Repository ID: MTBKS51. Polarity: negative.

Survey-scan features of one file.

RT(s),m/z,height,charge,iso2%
1070,566.715,1.5e2,-,-
1070,804.566,1.5e2,-,-
1070,347.805,1.3e2,-,-
1070,134.874,1.2e2,-,-
1070,136.912,1.2e2,-,-
1070,525.713,9.3e1,-,-
1070,186.883,8.8e1,-,-
1070,162.938,7.5e1,-,-
1071,102.950,3.1e2,-,-
1071,420.793,2.1e2,-,-
1071,307.860,2.0e2,-,-
1071,263.871,2.0e2,-,-
1071,180.903,1.8e2,-,-
1071,570.714,1.8e2,-,-
1071,218.873,1.6e2,-,-
1071,173.875,1.5e2,-,-
1071,217.867,1.3e2,-,-
1071,376.802,7.0e1,-,-
1071,492.724,1.1e2,-,-
1073,125.876,1.9e2,-,-
1073,126.884,1.5e2,-,-
1073,201.807,1.4e2,-,-
1073,128.882,1.0e2,-,-
1073,163.847,7.4e1,-,-
1073,314.742,7.0e1,-,-
1074,141.872,1.4e2,-,-
1074,178.840,1.2e2,-,-
1074,143.869,9.7e1,-,-
1074,157.869,7.0e1,-,-
1074,287.802,6.6e1,-,-
1074,170.875,6.6e1,-,-
1075,116.929,8.9e1,-,-
1075,207.838,6.9e1,-,-
1075,180.903,1.1e2,-,-
1075,116.931,7.7e1,-,-
1076,297.833,7.0e1,-,-
1076,560.687,6.7e1,-,-
1076,654.648,7.6e1,-,-
1077,420.790,9.2e1,-,-
1077,146.941,1.7e2,-,-
1077,217.864,1.4e2,-,-
1078,102.951,2.2e2,-,-
1078,615.706,8.4e1,-,-
1078,716.641,7.8e1,-,-
1078,671.645,7.2e1,-,-
1078,658.648,6.8e1,-,-
1078,262.864,1.5e2,-,-
1078,218.870,9.3e1,-,-
1078,525.713,8.3e1,-,-
1080,190.932,2.4e2,-,-
1080,570.714,1.6e2,-,-
1080,364.803,6.7e1,-,-
1080,307.860,1.8e2,-,-
1080,263.870,1.8e2,-,-
1080,453.790,1.1e2,-,-
1080,174.883,7.4e1,-,-
1081,174.879,8.2e1,-,-
1082,334.796,7.3e1,-,-
1084,525.717,7.5e1,-,-
1086,262.862,1.1e2,-,-
